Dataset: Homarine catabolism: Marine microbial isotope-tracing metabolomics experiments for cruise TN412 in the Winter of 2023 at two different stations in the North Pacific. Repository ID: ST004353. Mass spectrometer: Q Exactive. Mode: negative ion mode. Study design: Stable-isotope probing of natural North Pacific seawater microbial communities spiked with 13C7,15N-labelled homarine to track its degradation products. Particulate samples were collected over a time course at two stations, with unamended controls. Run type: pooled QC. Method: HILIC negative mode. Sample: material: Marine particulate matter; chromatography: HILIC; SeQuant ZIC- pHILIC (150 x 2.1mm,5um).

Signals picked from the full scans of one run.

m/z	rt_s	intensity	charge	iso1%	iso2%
105.045	1179	9.9e4	-	-	-
120.056	1179	9.7e4	-	-	-
148.051	1179	9.4e4	-	-	-
136.051	1179	8.4e4	-	-	-
131.035	1179	8.3e4	-	-	-
123.055	1179	7.6e4	-	-	-
118.040	1179	7.6e4	-	-	-
159.067	1179	7.4e4	-	-	-
130.040	1179	7.3e4	-	-	-
110.035	1179	7.0e4	-	-	-
171.067	1179	6.8e4	-	-	-
175.062	1179	6.4e4	-	-	-
90.009	1179	5.9e4	-	-	-
147.067	1179	5.5e4	-	-	-
133.051	1179	4.8e4	-	-	-
149.046	1179	3.9e4	-	-	-
162.067	1179	3.9e4	-	-	-
160.051	1179	2.9e4	-	-	-
294.904	1180	4.5e4	-	-	-
119.024	1180	4.2e4	-	-	-
276.901	1180	3.9e4	-	-	-
78.918	1180	2.9e4	-	-	-
180.958	1181	5.7e4	-	-	-
282.856	1181	3.2e4	-	-	-
61.115	1182	1.7e5	-	-	-
211.278	1182	3.6e4	-	-	-
82.960	1182	3.1e4	-	-	-
212.132	1183	5.0e4	-	-	-
228.070	1183	3.8e4	-	-	-
196.935	1183	3.1e4	-	-	-
256.891	1183	2.7e4	-	-	-
212.877	1183	3.6e4	-	-	-
61.001	1184	2.4e5	-	-	-
141.001	1184	9.9e4	-	-	-
61.005	1184	5.7e4	-	-	-
214.081	1185	1.5e5	-	-	-
134.035	1185	9.4e4	-	-	-
107.024	1185	7.3e4	-	-	-
107.043	1185	7.0e4	-	-	-
157.051	1185	6.6e4	-	-	-
